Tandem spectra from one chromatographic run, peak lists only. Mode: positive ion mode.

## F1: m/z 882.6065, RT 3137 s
795.7129 999
864.8009 374
184.0788 347
824.6729 324
796.7408 301
185.1718 248
822.6202 220
807.7949 116
865.6949 107
699.6310 106
697.7526 102
823.8199 95
723.9986 91
784.6887 90
770.8077 89
528.5103 88
256.0413 87
854.6921 80
511.4113 80
625.8226 77
863.7961 77
657.4466 74

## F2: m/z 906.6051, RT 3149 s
846.6355 999
888.7726 700
848.6166 680
847.6476 602
819.5750 493
830.9424 440
605.4661 367
696.9176 358
803.5347 349
577.4076 345
721.5096 338
726.2175 310
524.3444 305
388.0669 300
865.6743 298
843.7928 279
429.1942 273
874.7691 267
818.7462 257
825.7225 252
751.9413 246
682.6931 241

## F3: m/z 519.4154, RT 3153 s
501.5536 999
502.6693 231
431.4738 67
483.5578 59
511.1937 51
459.5515 50
473.5394 46
310.3310 42
127.1612 39
503.5533 38
266.2813 37
365.3702 34
205.1961 31
295.3286 29
439.3655 27
458.6863 27
443.0606 27
490.3145 27
479.2265 26
235.1769 25
277.3257 23
393.7140 22

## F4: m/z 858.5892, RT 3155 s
771.6672 999
641.6348 616
184.0230 589
255.2612 298
441.4277 272
241.2323 254
673.7318 200
455.4405 167
185.0643 146
799.8248 90
840.6630 80
841.6569 65
799.1183 64
713.6058 60
668.8588 50
427.3737 50
782.8513 46
186.1021 44
725.8768 44
633.6555 40
594.1861 40
613.5891 38

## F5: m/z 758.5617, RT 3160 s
183.9453 999
682.5645 353
700.5994 312
184.9667 237
186.0431 78
538.5273 48
520.5436 29
604.7097 29
502.9920 26
740.7263 22
617.5851 15
281.0864 15
741.5799 12
739.5585 12

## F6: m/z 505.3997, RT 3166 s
487.5282 999
266.3312 564
256.3205 237
497.2716 223
488.6536 141
463.6518 97
446.4682 82
496.3340 75
371.3967 75
459.8019 71
123.1334 71
489.7170 71
435.4371 70
250.1584 64
500.5486 64
281.1956 60
257.2128 57
417.6601 54
448.4770 51
447.4185 47
258.3149 40
283.2294 36

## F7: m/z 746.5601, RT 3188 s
183.9970 999
362.2181 618
184.9894 254
385.2812 202
728.6807 112
186.0016 105
605.6029 83
622.5471 59
592.6037 39
339.3524 36
687.7066 27
264.2352 25
729.6746 23
388.3452 17
703.5020 15
683.6071 13
408.2067 12
310.3834 11
688.7338 10

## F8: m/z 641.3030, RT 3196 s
624.2925 999
267.2608 700
340.0772 294
623.0095 55
622.0764 26

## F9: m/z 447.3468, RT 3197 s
289.0555 999
141.0364 728
307.1690 348
85.0418 222
99.0338 159
148.9322 62
431.0642 41
429.4726 32
83.0910 22
286.9777 17
166.9907 14

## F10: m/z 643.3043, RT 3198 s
626.2144 999
267.2624 336
342.0416 160
268.2721 140
269.2358 114
340.0330 70
341.0717 63
624.4576 49
359.4044 29
249.3078 29
251.3091 18
626.8579 17
285.3470 13

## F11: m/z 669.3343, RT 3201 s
146.9819 999
523.4732 332
545.4548 244
544.4915 82
184.9109 64
322.7849 55
108.9346 55
527.0873 54
156.9790 54
549.2770 53
593.4415 49
388.0680 49
317.7052 47

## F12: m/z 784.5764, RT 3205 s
184.0284 999
184.9962 197
643.6429 152
185.9883 55
725.6475 35
262.0054 28
630.7129 27
697.6588 25
207.8954 22
577.7050 22
599.5823 18
724.5655 15
767.7061 11
766.8680 11

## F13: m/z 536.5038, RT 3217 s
518.6010 999
519.3019 175
503.3072 83
520.2420 53
281.1085 45
517.6953 25
504.2568 25
491.5623 23
299.0522 16
282.1562 13
500.7312 10
280.2222 10

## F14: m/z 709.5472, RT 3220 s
184.0735 999
185.0771 366
186.0778 318
124.9997 58
262.2528 49
187.0818 35
263.2554 31
127.0043 15
264.2695 14
265.2708 12
126.0044 11
98.9840 10

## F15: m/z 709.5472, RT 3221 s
184.0547 999
185.0384 370
186.0442 346
529.7293 63
187.0605 42
528.6072 30
262.3284 30
547.6951 26
691.6281 18
664.5870 17
263.3053 14
546.7366 14
585.6466 13
692.6341 12
469.5431 11

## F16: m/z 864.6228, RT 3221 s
184.0734 999
207.9979 203
679.5652 132
185.0764 49
657.5636 48
681.4001 41
125.0015 31
119.1426 28
127.0794 25
239.7636 25
725.9400 24
281.2733 23
618.3603 23
219.2803 23
482.5182 22
131.9122 22
208.2534 22
218.9415 21

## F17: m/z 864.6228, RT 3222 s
679.6292 999
733.6945 619
806.7529 362
732.6896 114
766.7715 44
777.7034 30
846.6404 22
646.7531 21
805.6963 18
847.7964 18
829.8356 16
657.7907 15
804.8097 14
584.9781 13
680.5129 13
779.6344 12
651.9324 12
807.4176 10

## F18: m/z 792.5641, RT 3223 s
607.5571 999
184.0735 535
606.5536 170
609.4851 163
605.5508 124
733.4784 74
146.9819 71
694.4764 52
651.5269 51
587.5020 41
185.0767 35
265.2528 23
266.2553 21
342.3097 16
95.0857 15
353.2903 15
109.1012 15
341.3023 14
354.2942 13
268.2726 12
352.2883 12
340.2933 11

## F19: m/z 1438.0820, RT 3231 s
732.6414 999
706.6461 685
915.6754 390
705.7386 253
733.6565 143
916.7384 139
746.6872 122
720.6513 92
1379.1198 40
889.8065 36
719.6871 20
704.9285 19
856.6971 13
817.7974 12
747.6757 12
888.7050 12
730.6649 11
734.6246 11
707.7139 10

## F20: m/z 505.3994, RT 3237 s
487.5075 999
496.8698 182
488.5887 170
449.4343 152
447.3687 141
445.4227 91
460.4615 91
473.5635 85
477.5463 65
459.5200 58
446.3442 58
486.6693 56
375.4262 55
420.4616 54
417.1893 49
235.1180 49
309.2555 47
463.6540 47
237.0154 43
239.2227 41
450.3856 38
245.2396 37

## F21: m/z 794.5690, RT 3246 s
184.0405 999
609.6822 267
607.7252 192
653.6799 185
611.4975 106
608.7429 93
734.6896 87
735.7335 84
651.7330 52
613.7642 47
652.6866 31
184.8241 31
606.7699 30
736.8029 30
614.7073 26
745.0629 23
612.6228 21
758.9941 12
464.4363 11
538.4036 11
671.3835 11

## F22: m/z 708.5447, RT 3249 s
184.0734 999
185.0770 268
186.0776 123
124.9996 24
262.2528 12

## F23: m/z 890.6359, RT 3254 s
759.6191 999
832.6876 517
705.6647 280
758.6719 176
872.8729 62
831.2606 38
873.6835 29
805.6288 26
707.5276 23
854.5214 16
748.5937 15
860.6236 15
803.6030 14
858.7161 14
747.5165 12
806.6044 12
355.1522 12
732.9404 12
562.8417 11
773.6887 11
607.7612 11
184.0333 10

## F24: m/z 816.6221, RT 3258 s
631.6733 999
675.6058 353
183.9660 116
718.6860 110
630.9130 91
757.5865 90
758.7670 87
629.6407 49
798.7443 25
633.7166 20
185.0229 18
756.6832 11

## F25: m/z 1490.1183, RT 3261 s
758.6078 999
732.6382 895
746.6411 131
772.6154 121
915.6638 58
1431.0967 54
941.6908 51
759.2671 24
733.5775 14
783.6678 13
817.7539 12
784.6885 11
843.7872 11

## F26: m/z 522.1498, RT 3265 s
281.0512 999
299.0618 949
149.0449 650
344.9766 296
415.0367 193
326.9657 149
221.0844 142
147.0657 115
167.0555 115
341.0178 110
359.0288 107
239.0951 59
184.0733 51
283.0290 26
109.1011 26
256.2635 24
95.0851 20
503.5027 20
97.1009 18
399.0039 18
324.9856 16
225.0420 16

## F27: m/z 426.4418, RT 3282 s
409.4028 999
408.4691 742
259.2595 249
417.6724 182
381.4117 168
306.7967 109
391.3161 95
368.3186 84
251.2513 78
383.6828 77
230.2786 74
367.2946 73
156.1263 67
183.2043 58
131.0760 57
326.1865 54
265.1884 52
356.3914 51
398.4885 49
362.2920 48
201.1692 41
155.0861 40

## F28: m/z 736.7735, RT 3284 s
184.0734 999
186.0777 334
185.0770 300
368.3887 276
369.3918 271
187.0815 61
124.9997 42
127.0038 15

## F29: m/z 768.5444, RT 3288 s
184.0734 999
627.5259 431
185.0770 155
340.2927 117
670.4753 92
339.2894 69
626.5214 61
341.2964 56
186.0778 54
625.5189 34
124.9997 26
264.2688 26
203.1802 22
146.9815 15
135.1172 14
95.0858 13
119.0848 13
133.1012 13
204.1832 12
265.2546 11
585.4803 11
121.1008 10

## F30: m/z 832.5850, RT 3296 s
183.9796 999
773.5579 522
772.6022 381
649.6175 97
648.6005 65
771.6093 39
647.6389 24
550.3554 16
568.4498 15
522.4471 13
504.5157 13

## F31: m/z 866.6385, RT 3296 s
184.0735 999
683.3969 116
681.5810 112
124.9998 46
682.7323 45
405.7259 44
308.7988 42
400.1155 39
215.2443 39
94.9535 38
585.5254 36
376.7123 34
658.0349 34
132.1025 34
91.9021 33

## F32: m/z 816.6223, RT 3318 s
631.6451 999
675.5873 548
758.7342 130
183.9894 98
757.5803 57
798.7237 43
773.6054 41
718.6402 38
630.6177 25
629.6544 15
361.2850 15
526.4512 14
456.4260 12
633.2351 11
676.8522 10
756.5963 10

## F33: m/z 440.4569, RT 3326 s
422.4659 999
423.4470 713
314.3783 138
352.4289 97
405.5002 90
434.4585 65
379.4472 50
149.1968 49
370.3643 48
286.3155 46
325.1370 44
212.1894 41
270.2608 38
397.3933 36
364.2109 35
298.2447 33
150.1817 32
187.1622 29
139.1356 28
257.2466 27
315.2775 27
432.0871 26

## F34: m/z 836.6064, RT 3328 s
183.9968 999
184.9930 215
651.6458 195
185.9973 92
754.7701 69
262.0016 42
749.6559 31
629.6943 19
777.7587 17
738.8070 12
554.3860 12
505.5651 11
776.8245 11

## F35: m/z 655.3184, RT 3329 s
637.8456 999
638.4837 781
371.3552 264
340.1490 256
636.7278 241
341.3048 176
599.6063 125
597.6179 112
203.1804 108
297.3510 107
199.1383 102
315.3321 87
283.2849 78
171.1060 78
263.3156 65
290.2731 61
145.1660 59
581.6257 56
609.7214 56
325.3305 56
353.4174 55
385.4605 53

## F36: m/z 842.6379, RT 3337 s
184.0734 999
657.5775 132
701.5490 127
659.4963 89
119.0854 56
91.0542 38
133.1008 35
95.0851 35
117.0703 33
415.3231 33
124.9997 25
131.0851 24
147.1172 23
105.0685 23
121.1004 22
107.0854 21
464.3153 20
123.1172 18
490.5267 15
716.9837 15
467.9687 15
460.0821 15

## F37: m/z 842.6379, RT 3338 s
701.6769 999
657.7059 820
783.6517 114
784.6802 96
656.6830 84
824.8489 33
655.7237 30
184.1674 25
744.8104 24
659.6996 20
782.6049 19

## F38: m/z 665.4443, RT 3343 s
184.0734 999
497.2715 158
609.4035 153
648.5429 143
396.2642 123
553.3329 111
185.0757 86
145.8531 82
405.2787 78
326.8857 76
101.1296 72
356.1406 70
385.3703 70
571.5777 70
487.4553 69
357.1371 66
317.8095 66
106.9066 64
267.8882 64
90.9905 63
190.0285 63
168.2106 61

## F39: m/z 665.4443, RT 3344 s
647.6852 999
609.4819 915
648.6791 545
630.6603 361
608.5820 170
646.8583 156
656.8258 109
602.7626 92
281.2890 86
553.4037 83
184.0586 83
620.7372 64
607.7108 62
509.6905 47
184.9985 47
225.1829 46
534.1063 46
552.5674 46
649.7225 42
412.3568 41
642.6613 40
297.1933 38

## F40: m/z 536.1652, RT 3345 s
281.0512 999
299.0618 920
415.0370 591
149.0449 564
344.9767 221
341.0177 157
221.0844 148
359.0285 144
223.0638 118
326.9661 111
167.0555 97
147.0657 88
239.0950 59
225.0432 47
503.1079 34
355.0701 31
297.0829 16
399.0065 13
207.0325 11

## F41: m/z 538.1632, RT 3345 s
417.0349 999
149.0449 979
283.0484 952
301.0591 902
281.0512 826
299.0618 762
282.0515 378
300.0620 373
346.9739 283
151.0415 253
361.0263 200
343.0156 186
416.0368 176
221.0844 168
147.0657 143
223.0661 139
328.9632 139
167.0555 135
415.0364 133
150.0440 115
344.9764 108
345.9772 80

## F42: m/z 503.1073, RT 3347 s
149.0449 999
281.0513 747
299.0620 699
344.9767 475
415.0371 342
326.9661 236
221.0846 226
147.0658 175
167.0555 170
359.0288 162
341.0179 161
239.0952 86
264.2687 33
399.0054 24
324.9862 23
225.0431 23
283.0304 12

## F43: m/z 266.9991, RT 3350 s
169.1336 999
211.1754 382
185.0520 311
109.0280 261
137.0909 212
135.1506 211
121.1170 179
197.1810 157
250.2811 76
132.9979 69

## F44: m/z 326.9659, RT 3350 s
250.9458 999
267.0622 442
309.3267 217
266.2098 208
175.0912 118
177.1399 115
208.2289 97
299.2932 94
185.8712 75
310.2046 75
291.0663 64
183.0339 59
298.3464 55
147.0534 44
269.0261 43
268.2622 41
282.1826 33
133.1168 31
163.2130 28
129.0746 27

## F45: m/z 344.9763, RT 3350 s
327.3649 999
329.0774 411
316.1977 411
285.1162 311
227.0696 296
309.3251 274
165.1776 252
330.1799 186
328.2105 185
144.9208 179
95.9758 109
88.0750 84

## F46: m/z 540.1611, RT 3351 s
283.0485 999
301.0592 879
419.0327 764
149.0449 615
151.0417 458
285.0456 368
303.0568 363
284.0494 339
281.0511 320
302.0595 313
417.0348 289
300.0624 271
282.0517 242
418.0346 230
299.0614 228
346.9737 177
150.0440 160
348.9719 156
343.0156 126
147.0656 119
363.0244 119
223.0782 113

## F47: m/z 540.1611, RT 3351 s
523.2394 999
507.2174 406
283.0886 103
522.3153 74
506.3145 45
285.0733 43
284.0717 38
301.0910 33
282.1166 25
281.1170 24
303.0780 16
299.0977 14
302.0862 12
300.1462 11

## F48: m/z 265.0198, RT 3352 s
249.0750 999
133.1154 896
178.1229 806
248.1509 729
206.0363 302
209.1146 272
173.1867 255
109.0771 239
125.1132 210

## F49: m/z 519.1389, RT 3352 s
281.0512 999
299.0619 971
149.0448 708
344.9768 373
415.0381 266
326.9655 198
221.0847 156
359.0293 156
341.0174 129
147.0655 120
167.0557 115
223.0635 100
225.0445 48
239.0954 45
280.2668 27
355.0696 27
236.9621 22
399.0067 20
121.0183 17

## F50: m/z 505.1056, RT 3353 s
149.0449 999
417.0349 874
301.0589 520
283.0485 505
281.0512 479
299.0620 412
346.9740 328
151.0415 254
282.0516 210
300.0623 195
221.0843 191
147.0657 184
343.0159 172
361.0266 170
328.9625 169
167.0555 159
416.0374 130
344.9760 125
150.0438 124
415.0349 105
223.0809 94
345.9760 94

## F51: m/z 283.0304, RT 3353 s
266.0204 999
267.0171 850
268.0002 175
268.9966 132

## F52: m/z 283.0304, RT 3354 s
247.3115 999
177.0866 510
269.2520 404
170.1377 268
267.2550 247
198.2192 174
153.1023 148
255.2856 141
93.0437 138
221.2165 126
185.1972 93
195.1873 60

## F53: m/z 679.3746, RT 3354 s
323.3532 999
662.3230 803
322.0700 413
305.3345 170
660.9865 79
183.9927 24
623.5773 15
555.7253 14
209.1975 14
340.3820 14
659.6606 12

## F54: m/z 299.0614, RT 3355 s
209.2063 999
290.0581 977
190.7989 845
157.0497 714

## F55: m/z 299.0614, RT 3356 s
253.2174 999
281.2031 501
283.1923 291
262.2661 185
159.0820 163
257.1783 158
101.0154 151
225.0916 142
239.1863 141
271.2638 88
199.0884 81
91.1136 58

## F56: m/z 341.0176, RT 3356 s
325.0720 999
326.1075 784
323.2825 104
322.2202 68
281.3385 50
257.2301 43
327.1016 43
265.3304 37
167.0198 31
185.1996 31
83.1086 29
250.2172 23
133.1288 21
121.0932 18
107.1415 17
84.1058 16
108.1076 13
149.1887 11

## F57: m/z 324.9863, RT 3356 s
324.9868 999
309.9626 7
264.9879 6
265.9887 6

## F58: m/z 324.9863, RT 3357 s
307.3603 999
265.1061 448
306.3225 167
237.1967 134
267.2096 123
239.1942 115
179.1494 104
221.0895 93
247.1577 86
83.1158 84
223.2399 73
225.1818 71
207.1559 69
197.1926 64
193.1960 63
175.0943 54
167.1172 49
139.0852 46
169.1783 45
315.0627 43
213.1837 43
209.2629 43

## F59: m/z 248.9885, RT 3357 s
132.0856 999
118.0787 280
238.9265 185
231.2491 156
176.1364 140
212.0936 40
115.1480 30
161.9467 24
189.2278 21
223.9643 18
133.1599 18
207.1688 16
232.0047 15
95.0872 15
151.1190 13

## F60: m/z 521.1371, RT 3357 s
264.2686 999
265.2720 214
282.2793 179
252.2691 133
283.0486 59
149.0448 59
301.0589 43
299.0642 43
283.2833 32
502.5014 26
346.9753 25
109.1012 24
281.0526 23
97.1008 23
95.0850 21
135.1175 21
253.2735 19
282.0533 19
280.2609 18
492.4880 16
127.0713 14
107.0847 13

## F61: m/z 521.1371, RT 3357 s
505.1684 999
264.2888 357
502.5949 283
283.0725 207
281.0495 207
503.6645 193
282.1320 125
301.0806 99
265.3004 87
299.0180 86
300.0669 54
490.5695 50
417.0932 18
256.2343 17
252.2967 13

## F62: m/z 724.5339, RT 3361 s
364.2635 999
361.3898 336
706.5625 155
583.5247 34
266.2982 30
484.3156 18
269.2220 12

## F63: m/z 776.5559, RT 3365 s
391.3441 999
390.3633 695
392.3275 515
635.6118 327
386.3550 316
758.6841 266
387.3166 221
591.6415 200
385.3446 186
733.6022 177
757.6927 28
389.6788 22
184.0067 21
292.2927 15
717.7228 15
607.6868 15
653.7017 13
510.3651 12
759.6656 10

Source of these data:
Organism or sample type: Homo sapiens
MS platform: LTQ Orbitrap Velos
Method: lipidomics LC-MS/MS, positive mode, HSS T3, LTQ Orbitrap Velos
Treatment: icMERS-CoV infection
Material: primary lung fibroblasts
Time: 12 h
Project: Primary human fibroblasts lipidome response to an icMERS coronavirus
